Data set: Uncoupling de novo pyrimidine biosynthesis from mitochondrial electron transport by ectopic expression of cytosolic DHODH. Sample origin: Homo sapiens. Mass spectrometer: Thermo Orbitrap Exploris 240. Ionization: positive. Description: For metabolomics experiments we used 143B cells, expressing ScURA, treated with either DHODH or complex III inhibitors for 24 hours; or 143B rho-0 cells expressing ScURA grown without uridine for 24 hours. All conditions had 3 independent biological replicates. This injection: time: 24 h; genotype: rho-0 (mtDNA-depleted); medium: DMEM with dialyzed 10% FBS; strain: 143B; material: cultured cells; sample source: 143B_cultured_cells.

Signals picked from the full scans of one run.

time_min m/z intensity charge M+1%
9.36 596.187 8.1e4 - -
9.36 586.994 6.7e4 - -
9.36 415.182 5.9e4 - -
9.36 103.087 5.7e4 - -
9.38 375.076 4.3e5 1 12
9.38 828.424 2.1e5 - -
9.38 709.649 2.0e5 - -
9.38 823.930 1.6e5 - -
9.38 779.975 1.4e5 - -
9.38 489.018 1.4e5 - -
9.38 386.047 1.3e5 - -
9.38 343.040 1.1e5 - -
9.38 495.035 1.0e5 - -
9.38 593.059 8.8e4 - -
9.38 156.027 8.6e4 - -
9.38 225.168 6.5e4 - -
9.38 596.312 5.4e4 - -
9.38 226.926 5.0e4 - -
9.39 397.058 3.5e5 - -
9.39 621.194 2.8e5 - -
9.39 744.083 2.5e5 1 31
9.39 592.934 1.3e5 - -
9.39 374.997 1.3e5 - -
9.39 236.988 9.4e4 - -
9.39 238.038 8.7e4 - -
9.39 321.058 6.3e4 - -
9.41 221.014 5.7e5 - -
9.41 437.080 4.0e5 1 16
9.41 768.033 1.5e5 - -
9.41 396.979 1.2e5 - -
9.41 365.106 9.5e4 - -
9.41 790.016 8.0e4 - -
9.41 566.050 7.8e4 - -
9.42 333.058 1.6e5 - -
9.42 459.062 1.5e5 - -
9.42 373.051 1.1e5 - -
9.42 351.069 8.1e4 - -
9.42 494.107 5.2e4 - -
9.44 243.026 3.7e5 - -
9.44 278.064 2.0e5 - -
9.44 318.991 1.7e5 - -
9.44 481.044 1.4e5 - -
9.44 521.067 1.4e5 - -
9.44 458.983 1.0e5 - -
9.44 681.356 9.7e4 - -
9.44 205.155 9.1e4 - -
9.45 225.016 4.5e5 - -
9.45 261.037 3.3e5 - -
9.45 127.039 1.8e5 - -
9.45 207.005 1.6e5 - -
9.45 306.095 1.6e5 - -
9.45 543.049 9.7e4 - -
9.45 98.984 8.9e4 - -
9.45 437.001 8.9e4 - -
9.45 680.783 8.5e4 - -
9.45 841.618 8.2e4 - -
9.45 298.993 7.0e4 - -
9.45 594.812 6.2e4 - -
9.47 148.060 1.2e5 - -
9.47 330.073 1.1e5 - -
9.47 340.973 1.0e5 - -
9.47 299.085 8.6e4 - -
9.49 680.926 1.3e5 - -
9.49 402.978 1.2e5 - -
9.49 305.001 1.0e5 - -
9.50 305.098 5.6e5 1 13
9.50 350.156 3.6e5 1 11
9.50 290.146 6.2e4 - -
9.52 327.080 2.5e5 - -
9.52 267.108 9.8e4 - -
9.52 122.071 8.1e4 - -
9.53 237.955 6.8e4 - -
9.53 565.799 6.7e4 - -
9.55 621.319 2.6e5 - -
9.55 298.097 6.6e4 - -
9.56 397.165 8.0e5 1 16
9.56 621.820 6.6e4 - -
9.60 266.115 2.9e5 - -
9.60 240.925 9.5e4 - -
9.60 338.886 7.5e4 - -
9.60 380.858 7.5e4 - -
9.61 340.081 1.1e5 - -
9.61 857.070 7.2e4 - -
9.61 354.867 5.1e4 - -
9.63 780.248 6.3e4 - -
9.66 669.079 1.6e5 1 24
9.66 62.060 6.0e4 - -
9.67 613.160 1.6e5 1 26
9.67 218.984 1.1e5 - -
9.67 213.095 5.0e4 - -
9.69 746.099 1.7e5 1 23
9.71 275.935 6.6e4 - -
9.71 713.226 5.4e4 - -
9.72 212.090 6.4e4 - -
9.72 203.007 6.4e4 - -
9.72 744.589 6.2e4 - -
9.74 234.077 3.4e5 1 9
9.74 262.907 3.3e5 - -
9.74 382.866 9.0e4 - -
9.74 186.912 5.9e4 - -
9.74 841.785 5.4e4 - -
9.75 142.948 3.6e5 - -
9.75 164.930 2.0e5 - -
9.75 240.143 1.1e5 - -
9.75 300.892 6.3e4 - -
9.75 284.889 5.7e4 - -
9.75 278.881 5.6e4 - -
9.75 354.036 5.3e4 - -
9.77 714.309 1.3e5 - -
9.77 355.019 7.6e4 - -
9.78 590.090 2.2e5 - -
9.78 340.894 1.1e5 - -
9.78 236.957 9.0e4 - -
9.78 612.072 7.4e4 - -
9.78 744.680 6.0e4 - -
9.80 211.119 2.0e5 - -
9.80 318.912 8.3e4 - -
9.81 779.337 3.9e5 - -
9.81 220.925 5.4e4 - -
9.83 263.087 2.2e5 - -
9.83 285.069 1.1e5 - -
9.83 245.077 7.3e4 - -
9.83 139.988 5.4e4 - -
9.85 240.144 1.0e5 - -
9.85 396.899 5.5e4 - -
9.86 779.702 5.0e5 - -
9.86 659.671 2.5e5 - -
9.86 857.371 2.4e5 - -
9.86 659.748 1.8e5 - -
9.86 659.980 1.1e5 - -
9.86 744.863 5.3e4 - -
9.88 779.793 4.5e5 - -
9.88 249.072 4.3e5 1 9
9.88 248.077 3.1e5 1 10
9.88 271.054 2.0e5 - -
9.88 857.170 1.1e5 - -
9.88 293.134 6.9e4 - -
9.89 779.611 5.7e5 - -
9.89 203.150 3.3e5 1 9
9.89 612.695 7.0e4 - -
9.89 744.772 6.3e4 - -
9.89 660.134 5.1e4 - -
9.91 364.203 1.3e5 1 33
9.91 236.998 5.8e4 - -
9.93 714.978 5.3e5 - -
9.93 779.519 5.3e5 - -
9.93 779.428 5.1e5 - -
9.93 262.897 1.2e5 - -
9.93 780.157 7.8e4 - -
9.94 857.471 2.1e5 - -
9.94 659.825 1.8e5 - -
9.94 484.976 1.4e5 - -
9.94 164.921 1.2e5 - -
9.94 291.976 1.0e5 - -
9.94 320.996 9.4e4 - -
9.94 506.958 9.2e4 - -
9.94 387.958 7.1e4 - -
9.94 331.008 6.8e4 - -
9.94 290.979 6.0e4 - -
9.94 218.975 6.0e4 - -
9.94 709.723 5.6e4 - -
9.94 215.016 5.4e4 - -
9.96 259.021 9.7e5 1 8
9.96 299.014 6.9e5 1 8
9.96 142.939 2.8e5 - -
9.96 289.981 2.5e5 - -
9.96 262.888 1.9e5 - -
9.96 418.963 1.7e5 - -
9.96 502.003 1.4e5 - -
9.96 322.090 1.2e5 - -
9.96 474.992 7.6e4 - -
9.96 474.978 7.6e4 - -
9.96 233.655 7.4e4 - -
9.96 364.705 5.1e4 - -
9.97 714.393 2.9e5 - -
9.97 277.032 2.8e5 - -
9.97 715.145 1.9e5 - -
9.97 857.671 1.6e5 - -
9.97 659.903 1.5e5 - -
9.97 659.517 7.7e4 - -
9.97 294.059 7.4e4 - -
9.99 714.560 1.0e6 3 76
9.99 709.971 7.1e4 - -
9.99 711.225 5.7e4 - -
10.00 780.066 1.3e5 - -
10.00 318.903 1.3e5 - -
10.00 857.872 8.5e4 - -
10.00 857.772 8.5e4 - -
10.02 466.014 4.8e5 1 11
10.02 779.884 2.6e5 - -
10.02 779.246 1.8e5 - -
10.02 240.143 1.1e5 - -
10.02 619.996 7.8e4 - -
10.02 340.885 7.0e4 - -
10.02 612.767 5.3e4 - -
10.04 585.962 5.9e4 - -
10.04 641.978 5.3e4 - -
10.05 487.996 1.1e5 - -
10.05 779.155 9.0e4 - -
10.05 212.090 6.8e4 - -
10.05 388.182 5.3e4 - -
10.07 857.571 1.7e5 - -
10.07 310.009 5.9e4 - -
10.07 713.392 5.7e4 - -
10.08 714.476 5.7e5 - -
10.08 857.270 1.7e5 - -
10.10 715.061 3.4e5 - -
10.10 779.975 2.3e5 - -
10.11 660.057 1.0e5 - -
10.11 715.312 8.1e4 - -
10.11 744.590 6.9e4 - -
10.13 660.134 5.5e4 - -
10.15 769.243 6.0e4 - -
10.16 606.085 3.5e5 1 21
10.16 142.948 2.8e5 - -
10.16 217.950 6.5e4 - -
10.18 262.907 1.6e5 - -
10.18 628.067 1.4e5 - -
10.18 354.036 5.4e4 - -
10.19 362.985 1.5e5 - -
10.21 483.992 8.2e4 - -
10.21 710.975 6.7e4 - -
10.22 341.003 1.7e5 - -
10.22 384.967 8.1e4 - -
10.22 705.223 6.2e4 - -
10.22 322.993 5.9e4 - -
10.22 705.307 5.6e4 - -
10.26 369.250 7.7e5 1 17
10.26 185.128 3.4e5 2 22
10.26 212.089 6.9e4 - -
10.29 371.014 5.1e4 - -
10.30 263.087 8.5e5 1 12
10.30 189.160 7.7e5 1 9
10.30 148.060 2.3e5 - -
10.30 409.157 1.2e5 - -
10.30 779.154 7.5e4 - -
10.30 448.024 6.8e4 - -
10.30 213.095 6.8e4 - -
10.32 633.161 5.2e5 1 22
10.32 350.057 3.7e5 1 11
10.32 344.049 3.1e5 1 13
10.32 448.034 2.3e5 1 12
10.32 164.128 1.8e5 - -
10.32 611.179 1.8e5 1 30
10.32 504.039 1.4e5 - -
10.32 357.250 1.3e5 1 21
10.32 288.083 1.0e5 - -
10.32 470.016 8.8e4 - -
10.32 464.081 8.4e4 - -
10.32 289.067 7.6e4 - -
10.32 705.140 6.9e4 - -
10.32 307.090 5.3e4 - -
10.32 705.057 5.1e4 - -
10.34 539.163 1.5e5 - -
10.34 158.165 9.7e4 - -
10.34 372.039 8.2e4 - -
10.34 655.144 8.0e4 - -
10.34 179.128 6.1e4 - -
10.35 526.021 1.3e5 - -
10.35 362.013 5.8e4 - -
10.37 711.142 6.2e4 - -
10.38 424.102 4.3e5 1 18
10.38 446.084 1.5e5 - -
10.38 659.594 9.7e4 - -
10.38 156.981 7.3e4 - -
10.41 89.107 6.0e4 - -
10.43 769.152 5.8e4 - -
10.44 220.925 5.1e4 - -
10.48 401.025 5.5e4 - -
10.48 383.014 5.0e4 - -
10.51 194.085 1.0e6 - -
10.51 146.165 5.6e5 1 9
10.51 243.158 2.9e5 2 25
10.51 186.912 7.5e4 - -
10.52 164.930 2.1e5 - -
10.52 240.143 1.0e5 - -
10.60 857.070 5.6e4 - -
10.62 598.069 5.1e5 1 17
10.62 603.024 3.0e5 1 18
10.62 405.010 3.0e5 1 12
10.62 625.006 1.2e5 - -
10.62 240.143 1.1e5 - -
10.62 422.036 8.2e4 - -
10.62 213.095 6.8e4 - -
10.63 581.042 8.8e4 - -
10.63 569.056 6.5e4 - -
10.65 545.980 6.8e5 1 11
10.65 133.097 3.6e5 - -
10.65 567.962 2.5e5 1 14
10.65 116.071 1.9e5 - -
10.65 563.978 1.6e5 1 25
10.65 561.944 1.3e5 - -
10.65 545.968 1.1e5 - -
10.65 589.944 6.7e4 - -
10.65 562.994 5.3e4 - -
10.66 596.945 9.7e4 1 60
10.66 115.087 7.3e4 - -
10.66 212.089 6.5e4 - -
10.66 583.926 6.4e4 - -
10.66 585.960 5.4e4 - -
10.68 699.962 1.1e5 - -
10.68 212.090 6.3e4 - -
10.70 721.946 8.6e4 - -
10.70 705.391 5.2e4 - -
10.71 196.118 2.2e5 - -
10.71 144.102 8.8e4 - -
10.73 161.128 6.6e5 1 8
10.73 706.226 5.3e4 - -
10.79 240.143 9.1e4 - -
10.80 72.081 1.5e5 - -
10.80 234.918 1.3e5 - -
10.84 176.971 7.1e5 - -
10.88 139.018 1.0e5 - -
10.90 146.165 5.5e5 1 8
10.91 212.102 5.6e4 - -
10.93 157.988 8.9e4 - -
10.96 96.957 5.7e4 - -
10.98 362.876 6.5e4 - -
10.99 318.912 8.9e4 - -
11.06 97.991 1.7e5 - -
11.07 340.894 1.8e5 - -
11.07 240.143 1.0e5 - -
11.09 618.199 6.8e4 - -
11.10 212.099 1.3e5 - -
11.10 487.213 1.3e5 - -
11.12 410.041 1.2e5 - -
11.12 264.899 7.8e4 - -
11.13 128.954 2.3e5 - -
11.13 62.982 8.4e4 - -
11.15 325.161 6.2e4 - -
11.17 138.068 1.6e5 - -
11.20 440.863 9.6e4 - -
11.21 344.059 7.8e4 - -
11.23 322.077 2.1e5 - -
11.23 276.930 8.7e4 - -
11.23 247.165 7.5e4 - -
11.24 255.097 3.4e5 1 15
11.28 138.077 5.0e4 - -
11.32 212.088 5.7e4 - -
11.34 137.074 2.4e5 - -
11.34 137.075 1.1e5 - -
11.35 156.077 8.3e5 - -
11.40 564.987 5.4e4 - -
11.42 345.059 4.4e5 1 10
11.42 367.041 1.7e5 - -
11.42 543.005 1.5e5 - -
11.42 191.077 1.1e5 - -
11.42 718.970 7.1e4 - -
11.42 361.024 5.6e4 - -
11.43 323.077 1.2e5 - -
11.43 358.201 1.0e5 - -
11.43 675.005 7.8e4 - -
11.43 389.023 6.4e4 - -
11.43 779.883 6.3e4 - -
11.45 130.086 4.2e5 - -
11.45 499.041 3.1e5 1 11
11.45 521.023 2.8e5 - -
11.45 212.088 8.7e4 - -
11.45 169.095 6.4e4 - -
11.46 84.081 2.5e5 - -
11.46 257.153 1.2e5 - -
11.48 696.987 1.0e5 - -
11.48 279.159 7.9e4 - -
11.49 240.143 1.1e5 - -
11.54 212.090 8.8e4 - -
11.65 709.671 5.4e4 - -
11.67 715.061 6.4e4 - -
11.67 253.965 5.5e4 - -
11.68 102.128 1.2e5 - -
11.70 394.316 5.5e4 - -
11.73 252.163 3.9e5 2 25
11.73 714.977 6.0e4 - -
11.78 212.103 7.7e4 - -
11.82 197.101 1.0e5 - -
11.84 176.116 1.5e5 - -
11.84 175.124 8.2e4 - -
11.84 158.092 7.6e4 - -
11.84 254.949 5.5e4 - -
11.85 373.065 9.4e4 - -
11.85 213.095 8.0e4 - -
11.85 70.065 6.2e4 - -
11.87 127.098 2.1e5 - -
11.87 139.123 1.8e5 - -
11.87 108.056 1.6e5 - -
11.87 128.071 1.2e5 - -
11.87 111.055 1.1e5 - -
11.87 130.097 1.1e5 - -
11.87 112.087 7.8e4 - -
11.87 186.196 6.5e4 - -
11.87 143.154 5.5e4 - -
11.88 110.071 1.6e5 - -
11.92 157.080 1.3e5 - -
11.93 75.100 2.4e5 - -
11.93 184.181 7.8e4 - -
11.93 286.238 6.9e4 - -
11.99 779.428 6.5e4 - -
12.02 212.098 2.1e5 - -
12.06 416.873 9.7e4 - -
12.07 714.811 8.7e4 - -
12.10 779.702 1.0e5 - -
